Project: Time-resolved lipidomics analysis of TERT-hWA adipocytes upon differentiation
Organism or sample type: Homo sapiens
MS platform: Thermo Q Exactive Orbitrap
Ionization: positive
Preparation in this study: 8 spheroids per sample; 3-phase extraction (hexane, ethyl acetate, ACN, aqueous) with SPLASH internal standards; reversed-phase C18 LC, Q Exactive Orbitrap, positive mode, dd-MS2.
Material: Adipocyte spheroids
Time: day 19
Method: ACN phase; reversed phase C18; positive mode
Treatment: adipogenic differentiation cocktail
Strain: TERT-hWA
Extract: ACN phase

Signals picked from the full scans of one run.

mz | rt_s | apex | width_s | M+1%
533.719 | 296 | 1.6e5 | 11 | 88
363.253 | 296 | 1.3e5 | 126 | 33
813.574 | 296 | 1.0e5 | 11 | -
450.380 | 296 | 4.2e4 | 72 | -
293.173 | 296 | 3.4e4 | 121 | -
437.267 | 298 | 1.5e5 | 13 | -
519.044 | 298 | 1.4e5 | 11 | 72
416.337 | 298 | 1.2e5 | 13 | -
385.235 | 298 | 8.8e4 | 99 | -
406.330 | 301 | 1.8e5 | 112 | -
955.497 | 301 | 3.1e4 | 32 | -
762.822 | 301 | 2.6e4 | 24 | -
384.348 | 304 | 1.6e5 | 107 | 28
356.280 | 304 | 1.1e5 | 118 | -
701.529 | 304 | 6.3e4 | 11 | -
376.233 | 304 | 3.4e4 | 91 | -
420.260 | 304 | 3.3e4 | 77 | -
377.269 | 306 | 7.1e4 | 123 | -
906.574 | 306 | 4.0e4 | 26 | -
911.529 | 306 | 3.8e4 | 13 | -
261.149 | 306 | 3.6e4 | 32 | -
709.825 | 306 | 3.0e4 | 29 | -
508.377 | 309 | 4.9e4 | 13 | -
385.874 | 309 | 3.3e4 | 107 | -
403.362 | 309 | 2.8e4 | 24 | -
340.394 | 312 | 9.4e4 | 32 | -
927.503 | 312 | 6.6e4 | 34 | 57
896.797 | 312 | 3.5e4 | 61 | -
720.875 | 312 | 3.3e4 | 11 | -
265.180 | 312 | 3.0e4 | 19 | -
362.363 | 314 | 7.7e4 | 99 | -
479.386 | 314 | 4.5e4 | 45 | -
388.255 | 314 | 3.6e4 | 59 | -
418.810 | 314 | 3.5e4 | 53 | -
317.305 | 317 | 1.2e5 | 64 | -
399.251 | 317 | 5.2e4 | 201 | -
339.288 | 317 | 3.6e4 | 59 | -
498.829 | 317 | 3.6e4 | 24 | -
554.785 | 317 | 2.8e4 | 29 | -
330.264 | 317 | 2.6e4 | 29 | -
374.327 | 320 | 5.6e4 | 80 | -
444.324 | 320 | 4.9e4 | 80 | -
538.388 | 320 | 4.6e4 | 16 | -
260.149 | 320 | 3.3e4 | 21 | -
365.267 | 320 | 3.2e4 | 32 | -
453.861 | 320 | 3.2e4 | 29 | -
334.186 | 320 | 3.2e4 | 11 | -
656.227 | 322 | 1.7e5 | 13 | 59
536.166 | 322 | 5.4e4 | 172 | -
406.352 | 322 | 5.1e4 | 99 | -
510.393 | 322 | 4.9e4 | 16 | -
462.147 | 322 | 4.4e4 | 174 | -
251.164 | 322 | 3.3e4 | 45 | -
302.233 | 322 | 3.1e4 | 18 | -
378.213 | 322 | 3.0e4 | 48 | -
752.791 | 322 | 3.0e4 | 27 | -
472.379 | 325 | 1.8e5 | 85 | 38
649.120 | 325 | 6.5e4 | 11 | 186
838.839 | 325 | 5.3e4 | 61 | -
688.762 | 325 | 3.5e4 | 21 | -
538.800 | 325 | 3.0e4 | 34 | -
283.226 | 325 | 2.8e4 | 21 | -
630.805 | 328 | 6.2e4 | 372 | -
392.266 | 328 | 5.3e4 | 83 | -
362.327 | 328 | 4.8e4 | 96 | -
468.816 | 328 | 4.2e4 | 286 | -
350.822 | 328 | 3.5e4 | 121 | -
604.791 | 330 | 4.0e4 | 16 | -
293.196 | 330 | 3.8e4 | 233 | -
458.473 | 330 | 2.9e4 | 19 | -
567.893 | 330 | 2.9e4 | 24 | -
801.530 | 333 | 6.8e4 | 11 | -
750.794 | 333 | 4.6e4 | 129 | -
818.782 | 333 | 3.4e4 | 64 | -
285.131 | 333 | 3.1e4 | 29 | -
464.394 | 333 | 3.0e4 | 32 | -
668.468 | 336 | 9.2e4 | 11 | 119
413.244 | 336 | 5.7e4 | 62 | -
651.867 | 336 | 4.1e4 | 40 | -
322.295 | 336 | 3.8e4 | 27 | -
480.426 | 338 | 1.7e5 | 19 | -
358.854 | 338 | 1.4e5 | 423 | -
687.814 | 338 | 1.3e5 | 14 | 122
473.322 | 338 | 6.9e4 | 80 | -
524.395 | 338 | 4.5e4 | 27 | -
357.300 | 338 | 4.1e4 | 48 | -
470.813 | 338 | 3.6e4 | 134 | -
404.265 | 338 | 3.5e4 | 56 | -
317.886 | 338 | 3.2e4 | 99 | -
672.527 | 338 | 2.9e4 | 21 | -
283.191 | 338 | 2.9e4 | 32 | -
436.871 | 341 | 1.9e5 | 319 | -
798.590 | 341 | 8.6e4 | 16 | -
478.353 | 341 | 7.8e4 | 69 | -
405.300 | 341 | 7.7e4 | 56 | -
261.149 | 341 | 4.7e4 | 35 | -
301.901 | 341 | 4.5e4 | 388 | -
380.280 | 341 | 4.3e4 | 211 | -
332.243 | 341 | 4.3e4 | 19 | -
474.379 | 341 | 3.8e4 | 14 | -
276.181 | 341 | 3.1e4 | 43 | -
300.217 | 344 | 1.6e5 | 16 | -
481.255 | 344 | 1.5e5 | 11 | -
546.408 | 344 | 1.4e5 | 48 | 36
532.392 | 344 | 9.6e4 | 51 | -
304.176 | 344 | 5.1e4 | 331 | -
646.460 | 344 | 4.9e4 | 24 | -
271.227 | 344 | 4.5e4 | 182 | -
408.260 | 344 | 4.1e4 | 11 | -
306.191 | 344 | 3.8e4 | 46 | -
308.207 | 344 | 3.8e4 | 80 | -
615.488 | 344 | 3.7e4 | 115 | -
557.446 | 344 | 3.7e4 | 83 | -
272.944 | 344 | 3.0e4 | 16 | -
436.400 | 347 | 1.4e5 | 16 | -
707.162 | 347 | 1.3e5 | 14 | 145
478.336 | 347 | 1.3e5 | 54 | -
480.841 | 347 | 9.0e4 | 265 | -
334.223 | 347 | 6.2e4 | 382 | -
420.260 | 347 | 4.0e4 | 22 | -
262.253 | 347 | 3.9e4 | 22 | -
406.244 | 347 | 3.6e4 | 91 | -
461.364 | 349 | 1.7e5 | 19 | -
422.882 | 349 | 1.5e5 | 369 | -
472.436 | 349 | 1.4e5 | 11 | -
444.405 | 349 | 1.2e5 | 14 | -
426.842 | 349 | 1.2e5 | 401 | -
458.420 | 349 | 9.0e4 | 16 | -
294.264 | 349 | 3.9e4 | 254 | -
496.827 | 349 | 3.8e4 | 155 | -
328.248 | 349 | 3.5e4 | 19 | -
340.931 | 349 | 3.3e4 | 27 | -
726.509 | 352 | 1.5e5 | 14 | 122
420.369 | 352 | 1.0e5 | 67 | -
465.299 | 352 | 7.0e4 | 22 | -
871.562 | 352 | 6.5e4 | 46 | -
304.212 | 352 | 5.1e4 | 391 | -
508.858 | 352 | 4.5e4 | 70 | -
360.238 | 352 | 4.2e4 | 280 | -
309.204 | 352 | 4.1e4 | 142 | -
300.254 | 352 | 3.9e4 | 240 | -
252.997 | 352 | 2.9e4 | 30 | -
401.342 | 355 | 1.4e5 | 11 | -
494.830 | 355 | 9.7e4 | 390 | -
286.274 | 355 | 3.5e4 | 118 | -
430.842 | 355 | 3.2e4 | 72 | -
745.857 | 357 | 1.4e5 | 11 | 150
427.282 | 357 | 5.5e4 | 75 | -
1131.619 | 357 | 5.1e4 | 13 | -
552.789 | 357 | 4.2e4 | 364 | -
376.342 | 357 | 4.2e4 | 51 | -
298.311 | 357 | 3.0e4 | 22 | -
519.361 | 360 | 1.3e5 | 54 | -
286.908 | 360 | 6.6e4 | 339 | -
583.296 | 360 | 4.6e4 | 46 | -
1110.686 | 360 | 3.8e4 | 11 | -
427.847 | 360 | 3.6e4 | 147 | -
567.322 | 363 | 1.9e5 | 51 | 38
765.204 | 363 | 1.2e5 | 11 | 122
423.309 | 363 | 6.1e4 | 11 | -
504.322 | 363 | 3.1e4 | 32 | -
490.345 | 365 | 1.0e5 | 56 | 38
522.312 | 365 | 8.2e4 | 43 | -
478.411 | 365 | 7.2e4 | 51 | -
316.212 | 365 | 5.0e4 | 438 | -
371.101 | 365 | 4.5e4 | 67 | -
506.210 | 365 | 4.0e4 | 24 | -
330.301 | 365 | 3.3e4 | 40 | -
421.889 | 365 | 3.0e4 | 22 | -
784.550 | 368 | 1.1e5 | 11 | 111
518.376 | 368 | 8.0e4 | 54 | -
955.571 | 368 | 5.5e4 | 11 | -
520.364 | 368 | 5.2e4 | 51 | -
322.296 | 368 | 3.5e4 | 27 | -
688.764 | 368 | 3.3e4 | 67 | -
313.236 | 368 | 2.9e4 | 51 | -
272.945 | 368 | 2.9e4 | 85 | -
728.589 | 371 | 9.5e4 | 11 | -
639.398 | 371 | 6.8e4 | 11 | -
280.212 | 371 | 3.8e4 | 131 | -
368.872 | 371 | 3.6e4 | 27 | -
295.152 | 371 | 3.4e4 | 77 | -
886.769 | 371 | 3.2e4 | 53 | -
354.895 | 373 | 1.3e5 | 382 | -
730.246 | 373 | 8.7e4 | 13 | -
803.899 | 373 | 8.0e4 | 11 | 103
482.325 | 373 | 3.7e4 | 35 | -
776.808 | 376 | 4.5e4 | 166 | -
402.825 | 376 | 4.4e4 | 300 | -
317.886 | 376 | 3.7e4 | 157 | -
962.636 | 379 | 1.5e5 | 19 | 67
504.859 | 379 | 1.3e5 | 374 | -
967.592 | 379 | 1.2e5 | 19 | 62
684.563 | 379 | 9.8e4 | 11 | -
990.668 | 379 | 7.4e4 | 16 | -
548.829 | 379 | 7.4e4 | 292 | -
831.576 | 379 | 5.9e4 | 48 | 67
708.821 | 379 | 5.7e4 | 350 | -
684.804 | 379 | 4.8e4 | 334 | -
576.845 | 379 | 3.2e4 | 37 | -
536.453 | 379 | 3.0e4 | 29 | -
257.137 | 379 | 2.8e4 | 51 | -
283.226 | 379 | 2.7e4 | 29 | -
748.549 | 381 | 1.2e5 | 21 | 40
640.834 | 381 | 7.3e4 | 251 | -
823.246 | 381 | 4.8e4 | 11 | 141
536.803 | 381 | 4.1e4 | 265 | -
337.235 | 381 | 3.1e4 | 32 | -
385.154 | 381 | 2.9e4 | 13 | -
640.537 | 384 | 1.0e5 | 11 | -
278.269 | 384 | 2.9e4 | 67 | -
339.142 | 384 | 2.6e4 | 35 | -
562.818 | 387 | 8.7e4 | 308 | -
842.928 | 387 | 5.6e4 | 11 | -
531.312 | 389 | 1.6e5 | 11 | -
252.181 | 389 | 2.9e4 | 40 | -
377.327 | 389 | 2.7e4 | 21 | -
314.233 | 389 | 2.7e4 | 27 | -
546.832 | 392 | 1.1e5 | 284 | -
709.826 | 392 | 4.2e4 | 179 | -
492.885 | 392 | 3.5e4 | 61 | -
964.786 | 392 | 3.5e4 | 53 | -
399.348 | 392 | 2.9e4 | 21 | -
596.511 | 395 | 9.3e4 | 11 | -
352.103 | 395 | 3.0e4 | 35 | -
350.823 | 395 | 2.9e4 | 83 | -
364.811 | 395 | 2.9e4 | 16 | -
259.206 | 395 | 2.6e4 | 32 | -
442.332 | 397 | 1.8e5 | 43 | 33
470.364 | 397 | 1.4e5 | 48 | 30
425.306 | 397 | 1.1e5 | 48 | 33
698.792 | 397 | 5.6e4 | 300 | -
844.795 | 397 | 3.1e4 | 37 | -
323.147 | 400 | 3.4e4 | 32 | -
358.332 | 400 | 3.1e4 | 56 | -
253.216 | 400 | 3.0e4 | 147 | -
252.998 | 400 | 3.0e4 | 91 | -
328.248 | 400 | 3.0e4 | 80 | -
391.258 | 400 | 2.9e4 | 35 | -
453.862 | 400 | 2.9e4 | 27 | -
552.484 | 403 | 9.1e4 | 16 | -
271.033 | 403 | 6.4e4 | 174 | -
332.244 | 403 | 3.1e4 | 77 | -
369.189 | 403 | 3.0e4 | 32 | -
327.346 | 403 | 2.7e4 | 29 | -
391.108 | 408 | 3.4e4 | 53 | -
554.786 | 408 | 2.6e4 | 29 | -
508.458 | 411 | 1.1e5 | 13 | -
276.181 | 411 | 3.6e4 | 197 | -
824.530 | 413 | 2.0e5 | 11 | 42
385.184 | 413 | 3.5e4 | 29 | -
536.879 | 413 | 2.9e4 | 40 | -
798.514 | 416 | 1.6e5 | 11 | -
360.324 | 416 | 1.3e5 | 11 | -
471.288 | 416 | 1.2e5 | 40 | 34
776.581 | 416 | 7.4e4 | 24 | 51
295.116 | 416 | 3.0e4 | 24 | -
429.406 | 416 | 2.4e4 | 22 | -
477.356 | 419 | 6.5e4 | 19 | -
495.834 | 419 | 3.6e4 | 117 | -
340.212 | 419 | 3.1e4 | 107 | -
265.180 | 419 | 2.5e4 | 19 | -
488.395 | 421 | 1.7e5 | 30 | 25
493.351 | 421 | 1.3e5 | 30 | 28
464.432 | 421 | 9.3e4 | 19 | -
369.888 | 421 | 7.1e4 | 342 | -
373.070 | 421 | 3.8e4 | 163 | -
316.176 | 421 | 2.7e4 | 43 | -
575.374 | 424 | 1.9e5 | 11 | 42
516.427 | 424 | 1.8e5 | 27 | 29
326.342 | 424 | 1.0e5 | 48 | -
290.196 | 424 | 7.5e4 | 1741 | -
393.289 | 424 | 5.7e4 | 16 | -
509.325 | 424 | 5.7e4 | 27 | -
294.192 | 424 | 3.3e4 | 48 | -
541.451 | 424 | 3.1e4 | 88 | -
314.233 | 424 | 2.4e4 | 21 | -
478.845 | 427 | 1.3e5 | 380 | -
563.822 | 427 | 3.4e4 | 32 | -
458.421 | 427 | 3.3e4 | 19 | -
392.266 | 427 | 3.2e4 | 59 | -
308.207 | 427 | 3.1e4 | 32 | -
564.815 | 427 | 2.7e4 | 32 | -
269.075 | 430 | 5.5e4 | 388 | -
759.503 | 430 | 3.7e4 | 21 | -
582.863 | 430 | 2.5e4 | 21 | -
580.229 | 432 | 1.5e5 | 27 | 48
448.400 | 432 | 5.5e4 | 40 | -
350.218 | 432 | 5.2e4 | 334 | -
371.101 | 432 | 4.4e4 | 40 | -
844.795 | 432 | 3.1e4 | 42 | -
344.207 | 432 | 3.0e4 | 48 | -
421.889 | 432 | 2.9e4 | 56 | -
647.424 | 435 | 1.2e5 | 11 | -
710.492 | 435 | 1.1e5 | 11 | -
420.405 | 435 | 1.0e5 | 32 | -
400.904 | 435 | 4.0e4 | 190 | -
327.382 | 435 | 2.9e4 | 59 | -
290.233 | 435 | 2.7e4 | 29 | -
672.778 | 435 | 2.6e4 | 40 | -
1159.686 | 438 | 1.4e5 | 13 | 87
1138.758 | 438 | 9.9e4 | 11 | 71
1143.713 | 438 | 8.3e4 | 11 | -
437.876 | 438 | 7.9e4 | 342 | -
626.845 | 438 | 6.8e4 | 317 | -
295.227 | 438 | 3.9e4 | 149 | -
352.248 | 438 | 2.7e4 | 67 | -
326.254 | 438 | 2.7e4 | 59 | -
631.492 | 440 | 4.1e4 | 19 | -
620.777 | 440 | 3.3e4 | 101 | -
330.228 | 440 | 3.1e4 | 37 | -
385.873 | 440 | 3.1e4 | 16 | -
476.906 | 440 | 2.9e4 | 37 | -
676.492 | 443 | 1.2e5 | 32 | 44
614.820 | 443 | 9.4e4 | 278 | -
635.880 | 443 | 3.4e4 | 77 | -
418.811 | 443 | 3.0e4 | 16 | -
520.437 | 445 | 9.5e4 | 45 | -
510.356 | 445 | 7.5e4 | 24 | -
535.399 | 445 | 6.1e4 | 13 | -
766.779 | 445 | 4.2e4 | 168 | -
672.526 | 445 | 3.1e4 | 53 | -
400.234 | 445 | 2.9e4 | 32 | -
257.137 | 445 | 2.6e4 | 42 | -
859.607 | 448 | 1.1e5 | 37 | 51
548.468 | 448 | 1.1e5 | 42 | -
534.395 | 448 | 9.1e4 | 11 | -
762.821 | 448 | 4.2e4 | 147 | -
468.891 | 448 | 3.7e4 | 157 | -
290.160 | 448 | 3.4e4 | 131 | -
352.103 | 448 | 3.1e4 | 85 | -
273.139 | 448 | 3.0e4 | 24 | -
915.670 | 451 | 1.5e5 | 21 | 63
534.453 | 451 | 8.3e4 | 45 | -
505.863 | 451 | 8.1e4 | 283 | -
376.379 | 451 | 6.9e4 | 37 | -
332.916 | 451 | 4.1e4 | 257 | -
774.565 | 451 | 3.7e4 | 19 | -
469.295 | 451 | 3.1e4 | 19 | -
283.176 | 451 | 3.1e4 | 35 | -
896.798 | 453 | 5.6e4 | 229 | -
694.833 | 453 | 5.4e4 | 307 | -
499.905 | 453 | 5.1e4 | 291 | -
818.782 | 453 | 4.5e4 | 171 | -
508.858 | 453 | 3.8e4 | 66 | -
255.121 | 453 | 2.9e4 | 37 | -
770.852 | 456 | 1.1e5 | 251 | -
605.476 | 456 | 1.0e5 | 13 | -
750.794 | 456 | 6.0e4 | 235 | -
616.816 | 456 | 5.9e4 | 299 | -
571.379 | 456 | 4.1e4 | 11 | -
408.919 | 456 | 3.6e4 | 166 | -
399.251 | 456 | 3.1e4 | 88 | -
572.847 | 459 | 9.7e4 | 372 | -
974.815 | 459 | 2.8e4 | 24 | -
259.206 | 459 | 2.8e4 | 29 | -
472.438 | 461 | 7.1e4 | 29 | -
378.901 | 461 | 6.4e4 | 302 | -
641.838 | 461 | 5.0e4 | 320 | -
752.791 | 461 | 4.2e4 | 168 | -
536.879 | 461 | 3.4e4 | 21 | -
964.786 | 461 | 3.2e4 | 85 | -
582.863 | 461 | 3.0e4 | 27 | -
385.873 | 461 | 2.8e4 | 32 | -
471.425 | 464 | 1.1e5 | 48 | -
719.855 | 464 | 3.8e4 | 176 | -
778.539 | 467 | 1.2e5 | 19 | 50
682.807 | 467 | 7.6e4 | 315 | -
307.190 | 467 | 5.5e4 | 29 | -
604.791 | 467 | 3.9e4 | 158 | -
521.440 | 467 | 3.4e4 | 32 | -
296.207 | 467 | 3.2e4 | 29 | -
281.165 | 467 | 2.6e4 | 21 | -
764.545 | 469 | 6.1e4 | 13 | -
906.827 | 469 | 4.3e4 | 166 | -
886.769 | 469 | 3.9e4 | 77 | -
282.835 | 469 | 2.7e4 | 27 | -
728.523 | 472 | 7.7e4 | 32 | 41
252.181 | 472 | 2.8e4 | 42 | -
499.319 | 475 | 1.5e5 | 35 | 36
463.319 | 475 | 8.2e4 | 45 | -
258.207 | 475 | 4.2e4 | 235 | -
322.295 | 475 | 3.3e4 | 59 | -
313.236 | 475 | 2.9e4 | 45 | -
259.152 | 475 | 2.7e4 | 43 | -
857.517 | 477 | 1.1e5 | 13 | -
575.504 | 477 | 1.1e5 | 13 | -
589.390 | 477 | 9.8e4 | 11 | -
835.534 | 477 | 8.1e4 | 11 | -
295.116 | 477 | 3.1e4 | 53 | -
853.482 | 480 | 1.7e5 | 11 | 52
448.437 | 480 | 4.6e4 | 27 | -
308.207 | 480 | 2.8e4 | 45 | -
427.847 | 480 | 2.7e4 | 24 | -
257.100 | 480 | 2.5e4 | 45 | -
902.577 | 483 | 1.1e5 | 13 | -
881.516 | 483 | 8.1e4 | 11 | -
618.450 | 483 | 8.0e4 | 11 | -
662.513 | 483 | 4.0e4 | 19 | -
260.194 | 483 | 2.7e4 | 13 | -
